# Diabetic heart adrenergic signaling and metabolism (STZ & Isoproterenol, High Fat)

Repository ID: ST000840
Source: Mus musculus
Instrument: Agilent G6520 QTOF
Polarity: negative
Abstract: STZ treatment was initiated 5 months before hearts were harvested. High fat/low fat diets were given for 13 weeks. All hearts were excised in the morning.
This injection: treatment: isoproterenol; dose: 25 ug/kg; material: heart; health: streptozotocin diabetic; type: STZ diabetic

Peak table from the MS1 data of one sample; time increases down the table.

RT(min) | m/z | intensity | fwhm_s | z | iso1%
15.62 | 366.001 | 1.1e3 | 25 | - | -
15.62 | 449.276 | 1.0e3 | 35 | - | -
15.62 | 327.217 | 8.5e2 | 32 | - | -
15.65 | 116.952 | 1.3e3 | 16 | - | -
15.65 | 444.225 | 8.1e2 | 80 | - | -
15.67 | 274.041 | 1.3e3 | 52 | - | -
15.67 | 503.257 | 9.1e2 | 79 | - | -
15.68 | 143.039 | 1.3e3 | 18 | - | -
15.68 | 443.118 | 9.2e2 | 33 | - | -
15.68 | 167.030 | 9.0e2 | 19 | - | -
15.68 | 529.275 | 8.1e2 | 27 | - | -
15.72 | 272.078 | 3.5e3 | 29 | - | -
15.72 | 96.965 | 2.2e3 | 16 | - | -
15.72 | 78.955 | 1.7e3 | 15 | - | -
15.72 | 234.913 | 8.1e2 | 14 | - | -
15.73 | 242.070 | 2.2e3 | 19 | - | -
15.73 | 345.071 | 1.5e3 | 15 | - | -
15.73 | 156.905 | 8.0e2 | 14 | - | -
15.75 | 182.050 | 3.1e3 | 21 | - | -
15.75 | 122.974 | 2.0e3 | 19 | - | -
15.77 | 95.957 | 1.1e3 | 16 | - | -
15.77 | 288.055 | 9.3e2 | 40 | - | -
15.78 | 388.117 | 8.6e2 | 50 | - | -
15.80 | 329.057 | 1.1e3 | 10 | - | -
15.82 | 347.079 | 8.6e2 | 14 | - | -
15.83 | 145.053 | 1.2e3 | 121 | - | -
15.83 | 472.236 | 8.5e2 | 64 | - | -
15.85 | 134.888 | 1.4e3 | 128 | - | -
15.85 | 255.065 | 1.3e3 | 21 | - | -
15.88 | 194.897 | 8.8e2 | 20 | - | -
15.90 | 256.225 | 1.2e3 | 46 | - | -
15.90 | 174.947 | 8.7e2 | 49 | - | -
15.92 | 329.067 | 8.6e2 | 13 | - | -
15.93 | 345.068 | 1.5e3 | 10 | - | -
15.93 | 198.946 | 1.3e3 | 35 | - | -
15.97 | 489.263 | 1.3e3 | 12 | 1 | 40
15.97 | 515.267 | 1.0e3 | 46 | - | -
16.03 | 116.953 | 1.4e3 | 83 | - | -
16.03 | 176.036 | 9.6e2 | 17 | - | -
16.05 | 249.025 | 1.1e3 | 48 | - | -
16.05 | 449.272 | 1.0e3 | 43 | - | -
16.07 | 256.225 | 1.1e3 | 73 | - | -
16.08 | 488.259 | 8.6e2 | 18 | - | -
16.10 | 487.266 | 2.2e3 | 297 | - | -
16.10 | 345.075 | 1.6e3 | 110 | - | -
16.10 | 513.278 | 8.7e2 | 71 | - | -
16.15 | 325.013 | 1.8e3 | 97 | - | -
16.15 | 461.257 | 1.4e3 | 47 | - | -
16.15 | 714.139 | 8.4e2 | 13 | - | -
16.18 | 234.913 | 1.2e3 | 14 | - | -
16.20 | 198.946 | 1.2e3 | 11 | - | -
16.22 | 247.031 | 1.8e3 | 164 | - | -
16.23 | 488.266 | 1.1e3 | 11 | - | -
16.23 | 132.929 | 9.0e2 | 12 | - | -
16.28 | 161.986 | 1.1e3 | 16 | - | -
16.28 | 177.959 | 9.9e2 | 8 | - | -
16.28 | 916.438 | 8.7e2 | 10 | 2 | 93
16.30 | 78.955 | 2.6e3 | 14 | - | -
16.30 | 249.025 | 1.1e3 | 30 | - | -
16.30 | 248.963 | 9.0e2 | 83 | - | -
16.32 | 325.012 | 1.8e3 | 116 | - | -
16.32 | 197.960 | 1.2e3 | 7 | - | -
16.33 | 472.234 | 8.8e2 | 27 | - | -
16.40 | 141.009 | 8.8e2 | 23 | - | -
16.41 | 470.240 | 1.1e3 | 90 | - | -
16.43 | 441.114 | 1.1e3 | 9 | - | -
16.45 | 515.269 | 8.1e2 | 10 | - | -
16.46 | 983.969 | 1.8e3 | 576 | 1 | 25
16.48 | 447.258 | 1.1e3 | 158 | - | -
16.55 | 194.898 | 1.2e3 | 22 | - | -
16.58 | 501.248 | 9.6e2 | 75 | - | -
16.63 | 194.896 | 1.1e3 | 15 | - | -
16.63 | 503.258 | 8.9e2 | 61 | - | -
16.65 | 938.972 | 1.0e3 | 244 | - | -
16.66 | 714.142 | 1.1e3 | 18 | - | -
16.68 | 463.263 | 8.5e2 | 27 | - | -
16.70 | 327.012 | 8.7e2 | 12 | - | -
16.76 | 328.043 | 8.8e2 | 16 | - | -
16.78 | 122.963 | 1.4e3 | 48 | - | -
16.80 | 503.252 | 8.1e2 | 9 | - | -
16.83 | 449.274 | 1.1e3 | 66 | - | -
16.85 | 258.910 | 1.8e3 | 108 | - | -
16.85 | 489.261 | 1.5e3 | 81 | - | -
16.85 | 447.254 | 1.0e3 | 14 | - | -
16.85 | 132.929 | 8.1e2 | 51 | - | -
16.88 | 174.946 | 9.3e2 | 21 | - | -
16.88 | 434.282 | 8.0e2 | 20 | - | -
16.90 | 1112.954 | 1.1e3 | 329 | - | -
16.95 | 145.053 | 9.6e2 | 24 | - | -
16.96 | 463.255 | 8.5e2 | 32 | - | -
16.98 | 120.031 | 8.3e2 | 8 | - | -
17.04 | 390.239 | 8.0e2 | 57 | - | -
17.04 | 513.281 | 8.0e2 | 16 | - | -
17.06 | 347.079 | 8.4e2 | 16 | - | -
17.09 | 194.899 | 1.4e3 | 19 | - | -
17.13 | 194.902 | 1.2e3 | 14 | - | -
17.14 | 364.874 | 9.0e2 | 41 | - | -
17.18 | 488.266 | 8.7e2 | 57 | - | -
17.23 | 282.240 | 9.7e2 | 129 | - | -
17.26 | 581.348 | 8.8e2 | 149 | 1 | 45
17.28 | 307.067 | 1.2e3 | 76 | - | -
17.33 | 256.225 | 1.2e3 | 111 | - | -
17.33 | 174.947 | 8.8e2 | 13 | - | -
17.39 | 214.905 | 1.5e3 | 58 | - | -
17.39 | 488.273 | 8.5e2 | 5 | - | -
17.43 | 194.901 | 1.7e3 | 24 | - | -
17.43 | 310.888 | 1.5e3 | 16 | - | -
17.44 | 173.949 | 1.3e3 | 108 | - | -
17.48 | 431.214 | 9.9e2 | 9 | - | -
17.49 | 280.225 | 1.3e3 | 20 | - | -
17.53 | 488.266 | 9.3e2 | 17 | - | -
17.53 | 336.885 | 9.0e2 | 23 | - | -
17.56 | 434.279 | 9.9e2 | 40 | - | -
17.58 | 256.223 | 9.7e2 | 9 | - | -
17.61 | 463.257 | 9.7e2 | 36 | - | -
17.64 | 214.903 | 1.5e3 | 7 | - | -
17.71 | 116.949 | 1.5e3 | 70 | - | -
17.74 | 134.885 | 8.0e2 | 8 | - | -
17.79 | 489.260 | 1.6e3 | 52 | - | -
17.84 | 194.898 | 1.2e3 | 13 | - | -
17.84 | 408.266 | 8.7e2 | 77 | - | -
17.86 | 280.225 | 1.4e3 | 159 | - | -
17.86 | 174.947 | 1.2e3 | 26 | - | -
17.89 | 156.936 | 1.2e3 | 42 | - | -
17.89 | 248.963 | 9.2e2 | 21 | - | -
17.92 | 294.876 | 8.0e2 | 17 | - | -
17.94 | 203.058 | 9.8e2 | 21 | - | -
17.94 | 434.283 | 8.9e2 | 20 | - | -
18.01 | 217.076 | 1.2e3 | 14 | - | -
18.01 | 938.972 | 8.8e2 | 142 | - | -
18.04 | 134.887 | 9.7e2 | 40 | - | -
18.06 | 234.912 | 3.1e3 | 111 | - | -
18.07 | 463.251 | 9.7e2 | 6 | - | -
18.09 | 233.914 | 3.8e3 | 112 | - | -
18.09 | 210.922 | 2.5e3 | 120 | - | -
18.11 | 292.880 | 2.9e3 | 97 | - | -
18.11 | 176.036 | 8.2e2 | 10 | - | -
18.12 | 433.280 | 3.1e3 | 296 | - | -
18.12 | 274.870 | 9.6e2 | 47 | - | -
18.14 | 239.024 | 2.5e3 | 14 | - | -
18.14 | 229.073 | 2.5e3 | 38 | - | -
18.14 | 174.950 | 1.1e3 | 13 | - | -
18.16 | 461.256 | 1.9e3 | 126 | 1 | 33
18.17 | 288.898 | 3.7e3 | 111 | - | -
18.19 | 196.895 | 1.6e3 | 123 | - | -
18.19 | 503.260 | 9.1e2 | 68 | - | -
18.21 | 325.013 | 1.3e3 | 21 | - | -
18.22 | 214.905 | 1.8e3 | 68 | - | -
18.22 | 312.892 | 8.2e2 | 72 | - | -
18.24 | 447.047 | 1.1e3 | 12 | - | -
18.27 | 253.040 | 4.0e3 | 20 | 1 | 22
18.27 | 231.088 | 1.1e3 | 31 | - | -
18.29 | 247.034 | 1.0e3 | 30 | - | -
18.29 | 345.079 | 9.3e2 | 17 | - | -
18.30 | 390.238 | 8.2e2 | 40 | - | -
18.32 | 352.070 | 2.6e3 | 9 | 1 | 18
18.32 | 364.873 | 1.5e3 | 7 | - | -
18.32 | 307.070 | 8.1e2 | 16 | - | -
18.34 | 310.890 | 1.8e3 | 79 | - | -
18.34 | 281.036 | 1.5e3 | 8 | - | -
18.35 | 447.257 | 1.0e3 | 31 | - | -
18.39 | 245.104 | 1.8e3 | 19 | - | -
18.42 | 340.046 | 1.0e3 | 15 | - | -
18.42 | 366.874 | 9.7e2 | 64 | - | -
18.44 | 194.898 | 1.6e3 | 11 | - | -
18.44 | 294.879 | 8.2e2 | 38 | - | -
18.44 | 581.346 | 8.0e2 | 24 | - | -
18.45 | 320.064 | 1.4e3 | 19 | - | -
18.45 | 229.072 | 1.3e3 | 8 | - | -
18.45 | 449.275 | 1.3e3 | 96 | - | -
18.45 | 336.886 | 1.1e3 | 46 | - | -
18.45 | 156.938 | 1.1e3 | 46 | - | -
18.47 | 177.026 | 1.1e3 | 20 | - | -
18.47 | 243.090 | 8.4e2 | 21 | - | -
18.50 | 489.262 | 1.4e3 | 47 | - | -
18.50 | 116.952 | 1.2e3 | 17 | - | -
18.50 | 959.945 | 9.4e2 | 118 | - | -
18.52 | 364.876 | 1.5e3 | 85 | - | -
18.52 | 194.903 | 1.4e3 | 17 | - | -
18.52 | 275.092 | 8.8e2 | 16 | - | -
18.52 | 263.100 | 8.6e2 | 15 | - | -
18.54 | 134.888 | 1.0e3 | 12 | - | -
18.55 | 173.950 | 1.2e3 | 81 | - | -
18.55 | 345.090 | 9.4e2 | 9 | - | -
18.55 | 245.997 | 9.2e2 | 7 | - | -
18.57 | 377.123 | 1.2e3 | 11 | - | -
18.59 | 336.886 | 1.4e3 | 27 | - | -
18.59 | 434.281 | 1.0e3 | 67 | - | -
18.62 | 227.060 | 1.6e3 | 7 | - | -
18.62 | 309.090 | 1.2e3 | 17 | - | -
18.62 | 232.069 | 1.0e3 | 14 | - | -
18.62 | 463.256 | 9.0e2 | 34 | - | -
18.62 | 145.053 | 8.7e2 | 19 | - | -
18.62 | 202.062 | 8.1e2 | 8 | - | -
18.64 | 122.961 | 1.6e3 | 134 | - | -
18.65 | 231.057 | 2.4e3 | 8 | - | -
18.65 | 261.063 | 2.3e3 | 6 | - | -
18.65 | 268.890 | 1.3e3 | 74 | - | -
18.65 | 204.905 | 8.4e2 | 49 | - | -
18.67 | 144.060 | 1.4e3 | 9 | - | -
18.67 | 133.000 | 8.2e2 | 6 | - | -
18.69 | 233.067 | 1.2e3 | 8 | - | -
18.70 | 218.058 | 3.8e3 | 10 | - | -
18.70 | 59.011 | 1.3e3 | 21 | - | -
18.72 | 407.266 | 2.9e3 | 214 | - | -
18.72 | 287.899 | 1.3e3 | 7 | - | -
18.72 | 635.100 | 1.1e3 | 7 | - | -
18.72 | 219.066 | 1.1e3 | 5 | - | -
18.74 | 203.051 | 3.4e3 | 7 | - | -
18.74 | 176.037 | 1.3e3 | 17 | - | -
18.74 | 205.062 | 1.0e3 | 12 | - | -
18.75 | 114.013 | 1.4e3 | 7 | - | -
18.77 | 503.258 | 9.4e2 | 12 | - | -
18.79 | 88.036 | 1.5e3 | 7 | - | -
18.79 | 629.110 | 1.2e3 | 10 | - | -
18.79 | 156.022 | 1.0e3 | 8 | - | -
18.80 | 841.941 | 1.6e3 | 215 | - | -
18.80 | 644.008 | 1.5e3 | 9 | - | -
18.82 | 116.951 | 9.9e2 | 24 | - | -
18.82 | 268.892 | 9.7e2 | 25 | - | -
18.84 | 628.036 | 3.2e3 | 9 | - | -
18.84 | 447.261 | 9.4e2 | 45 | - | -
18.85 | 145.045 | 2.9e3 | 7 | - | -
18.85 | 161.038 | 2.7e3 | 8 | - | -
18.85 | 177.032 | 1.3e3 | 9 | - | -
18.85 | 457.126 | 1.2e3 | 10 | - | -
18.87 | 82.062 | 3.3e3 | 7 | - | -
18.87 | 126.049 | 1.8e3 | 6 | - | -
18.87 | 328.970 | 1.3e3 | 5 | - | -
18.89 | 129.013 | 4.2e3 | 6 | - | -
18.89 | 226.008 | 9.9e2 | 8 | - | -
18.89 | 159.058 | 9.0e2 | 7 | - | -
18.90 | 536.050 | 1.4e3 | 8 | - | -
18.90 | 413.100 | 1.4e3 | 9 | 1 | 27
18.92 | 173.074 | 2.1e3 | 7 | - | -
18.93 | 117.012 | 2.4e3 | 7 | - | -
18.93 | 288.029 | 1.3e3 | 6 | - | -
18.95 | 315.954 | 1.6e3 | 17 | - | -
18.97 | 201.103 | 8.8e2 | 11 | - | -
18.98 | 349.009 | 4.3e3 | 9 | - | -
18.98 | 278.027 | 3.5e3 | 10 | - | -
18.98 | 600.091 | 1.9e3 | 9 | - | -
18.98 | 157.003 | 1.1e3 | 10 | - | -
19.00 | 313.957 | 2.4e3 | 27 | - | -
19.00 | 237.980 | 2.2e3 | 20 | - | -
19.00 | 174.962 | 1.7e3 | 13 | - | -
19.00 | 74.020 | 1.4e3 | 10 | - | -
19.00 | 348.012 | 1.1e3 | 6 | - | -
19.00 | 190.964 | 9.7e2 | 18 | - | -
19.02 | 289.008 | 3.9e3 | 7 | - | -
19.02 | 386.955 | 3.4e3 | 11 | 1 | 18
19.02 | 72.989 | 1.9e3 | 13 | - | -
19.02 | 158.007 | 1.3e3 | 13 | - | -
19.02 | 489.262 | 1.2e3 | 38 | - | -
19.02 | 304.981 | 1.1e3 | 9 | - | -
19.02 | 192.964 | 9.0e2 | 11 | - | -
19.02 | 240.992 | 8.5e2 | 21 | - | -
19.03 | 154.988 | 4.6e3 | 14 | - | -
19.03 | 136.978 | 2.5e3 | 14 | - | -
19.03 | 170.961 | 1.9e3 | 17 | - | -
19.03 | 136.928 | 1.2e3 | 9 | - | -
19.03 | 238.979 | 1.1e3 | 7 | - | -
19.03 | 542.054 | 8.7e2 | 11 | - | -
19.03 | 280.026 | 8.2e2 | 9 | - | -
19.05 | 565.029 | 3.7e3 | 11 | 1 | 21
19.05 | 112.045 | 1.0e3 | 26 | - | -
19.07 | 235.981 | 3.5e3 | 23 | - | -
19.07 | 316.953 | 1.2e3 | 23 | - | -
19.08 | 215.119 | 8.0e2 | 9 | - | -
19.08 | 282.239 | 8.0e2 | 27 | - | -
19.13 | 117.003 | 1.2e3 | 7 | - | -
19.13 | 116.955 | 9.5e2 | 20 | - | -
19.17 | 156.935 | 9.9e2 | 12 | - | -
19.22 | 392.099 | 9.8e2 | 7 | - | -
19.23 | 582.042 | 3.0e3 | 11 | 1 | 32
19.23 | 147.022 | 2.6e3 | 11 | - | -
19.23 | 395.072 | 1.4e3 | 10 | - | -
19.23 | 116.952 | 9.5e2 | 28 | - | -
19.25 | 233.914 | 1.7e3 | 7 | - | -
19.25 | 598.016 | 1.7e3 | 8 | 1 | 19
19.25 | 292.880 | 1.3e3 | 10 | - | -
19.25 | 463.250 | 9.2e2 | 10 | - | -
19.25 | 406.114 | 8.2e2 | 11 | - | -
19.27 | 208.926 | 2.6e3 | 7 | - | -
19.27 | 288.898 | 1.8e3 | 8 | - | -
19.27 | 210.920 | 1.3e3 | 7 | - | -
19.28 | 338.054 | 2.3e3 | 9 | - | -
19.28 | 261.027 | 1.9e3 | 6 | - | -
19.28 | 146.037 | 1.1e3 | 7 | - | -
19.28 | 255.075 | 9.9e2 | 16 | - | -
19.28 | 289.078 | 8.5e2 | 7 | - | -
19.30 | 481.087 | 1.9e3 | 9 | 1 | 34
19.30 | 234.913 | 1.5e3 | 11 | - | -
19.30 | 332.971 | 1.2e3 | 5 | - | -
19.32 | 231.014 | 3.7e3 | 12 | - | -
19.32 | 392.931 | 1.9e3 | 35 | - | -
19.32 | 618.067 | 1.1e3 | 11 | - | -
19.32 | 174.950 | 1.1e3 | 10 | - | -
19.32 | 160.954 | 9.4e2 | 19 | - | -
19.33 | 444.919 | 1.9e3 | 11 | - | -
19.33 | 480.995 | 1.8e3 | 8 | - | -
19.33 | 348.932 | 1.6e3 | 6 | - | -
19.33 | 302.940 | 1.1e3 | 4 | - | -
19.33 | 410.948 | 1.1e3 | 9 | - | -
19.35 | 462.927 | 3.5e3 | 9 | 1 | 22
19.35 | 536.078 | 9.0e2 | 7 | - | -
19.37 | 78.955 | 3.5e3 | 12 | - | -
19.37 | 422.993 | 2.4e3 | 11 | - | -
19.37 | 587.087 | 1.5e3 | 6 | - | -
19.37 | 316.963 | 1.0e3 | 11 | - | -
19.37 | 424.960 | 9.7e2 | 5 | - | -
19.37 | 330.920 | 8.4e2 | 7 | - | -
19.38 | 1035.974 | 1.3e3 | 8 | 1 | 30
19.38 | 198.989 | 1.2e3 | 8 | - | -
19.38 | 252.942 | 9.6e2 | 9 | - | -
19.40 | 248.972 | 4.5e3 | 10 | - | -
19.40 | 192.979 | 4.4e3 | 11 | - | -
19.40 | 300.037 | 4.0e3 | 11 | 1 | 15
19.40 | 364.988 | 1.9e3 | 7 | - | -
19.40 | 391.556 | 1.8e3 | 15 | - | -
19.40 | 334.934 | 9.6e2 | 9 | - | -
19.40 | 310.895 | 9.0e2 | 11 | - | -
19.42 | 212.953 | 4.6e3 | 10 | 1 | 14
19.42 | 386.918 | 3.3e3 | 6 | - | -
19.42 | 208.939 | 2.5e3 | 4 | - | -
19.42 | 230.952 | 1.5e3 | 8 | - | -
19.42 | 463.255 | 9.5e2 | 45 | - | -
19.42 | 529.082 | 9.2e2 | 10 | - | -
19.42 | 434.282 | 9.1e2 | 20 | - | -
19.45 | 404.925 | 2.6e3 | 9 | - | -
19.45 | 290.931 | 1.4e3 | 6 | - | -
19.45 | 437.043 | 1.4e3 | 6 | - | -
19.47 | 822.078 | 1.8e3 | 14 | - | -
19.47 | 449.273 | 1.1e3 | 50 | - | -
19.48 | 172.998 | 3.3e3 | 12 | - | -
19.50 | 111.003 | 1.6e3 | 8 | - | -
19.50 | 129.014 | 1.4e3 | 8 | - | -
19.52 | 247.032 | 1.1e3 | 10 | - | -
19.53 | 231.005 | 1.4e3 | 8 | - | -
19.53 | 332.973 | 1.2e3 | 9 | - | -
19.53 | 364.881 | 9.7e2 | 12 | - | -
19.53 | 312.898 | 8.0e2 | 21 | - | -
19.55 | 134.889 | 9.4e2 | 12 | - | -
19.55 | 287.903 | 8.0e2 | 12 | - | -
19.56 | 214.905 | 1.2e3 | 14 | - | -
19.60 | 134.040 | 4.7e3 | 11 | - | -
19.60 | 309.089 | 4.5e3 | 11 | 1 | 15
19.60 | 194.899 | 2.0e3 | 52 | - | -
19.61 | 275.014 | 1.0e3 | 7 | - | -
19.61 | 486.054 | 8.3e2 | 11 | - | -
19.63 | 266.079 | 1.2e3 | 8 | - | -
19.63 | 272.871 | 9.0e2 | 19 | - | -
19.65 | 206.059 | 3.7e3 | 11 | - | -
19.65 | 266.929 | 3.1e3 | 7 | - | -
19.65 | 110.980 | 1.2e3 | 7 | - | -
19.66 | 358.078 | 3.1e3 | 29 | - | -
19.66 | 564.033 | 1.9e3 | 9 | 1 | 38
19.66 | 326.896 | 1.5e3 | 6 | - | -
19.66 | 359.076 | 1.4e3 | 29 | - | -
19.66 | 174.942 | 1.2e3 | 8 | - | -
19.66 | 272.873 | 1.1e3 | 32 | - | -
19.68 | 118.936 | 3.6e3 | 9 | - | -
19.68 | 252.903 | 2.6e3 | 8 | - | -
19.68 | 134.908 | 1.9e3 | 6 | - | -
19.68 | 1017.930 | 1.0e3 | 7 | - | -
19.70 | 322.032 | 3.7e3 | 9 | - | -
19.70 | 513.026 | 1.8e3 | 11 | 1 | 34
19.70 | 435.050 | 1.4e3 | 27 | 1 | 29
19.71 | 435.053 | 1.5e3 | 12 | 1 | 26
19.71 | 478.969 | 9.0e2 | 8 | - | -
19.71 | 747.044 | 9.0e2 | 7 | - | -
19.73 | 731.068 | 1.6e3 | 8 | - | -
19.73 | 400.991 | 1.0e3 | 7 | - | -
19.73 | 338.034 | 8.3e2 | 10 | - | -
19.75 | 236.013 | 4.7e3 | 10 | - | -
19.75 | 661.105 | 1.1e3 | 12 | - | -
19.75 | 656.090 | 9.1e2 | 14 | - | -
19.75 | 434.281 | 8.5e2 | 36 | - | -
19.76 | 247.037 | 1.7e3 | 18 | - | -
19.76 | 444.887 | 1.0e3 | 8 | - | -
19.76 | 344.996 | 9.6e2 | 8 | - | -
19.76 | 489.263 | 8.8e2 | 19 | - | -
19.78 | 272.078 | 2.7e3 | 14 | - | -
19.78 | 671.058 | 2.7e3 | 10 | - | -
19.78 | 615.121 | 9.9e2 | 12 | - | -
19.80 | 655.085 | 2.8e3 | 14 | - | -
19.80 | 386.018 | 1.5e3 | 12 | - | -
19.80 | 651.077 | 1.5e3 | 13 | 1 | 26
19.80 | 504.057 | 1.2e3 | 11 | - | -
19.80 | 693.039 | 9.3e2 | 13 | - | -
19.80 | 447.259 | 8.4e2 | 40 | - | -
19.81 | 287.940 | 1.8e3 | 7 | - | -
19.81 | 173.949 | 1.2e3 | 38 | - | -
19.83 | 198.945 | 3.6e3 | 14 | 1 | 15
19.83 | 366.911 | 3.4e3 | 8 | - | -
19.83 | 270.927 | 2.1e3 | 8 | - | -
19.83 | 307.065 | 1.4e3 | 19 | - | -
19.83 | 348.902 | 1.2e3 | 9 | - | -
19.83 | 325.012 | 9.3e2 | 8 | - | -
19.85 | 461.256 | 1.9e3 | 47 | - | -
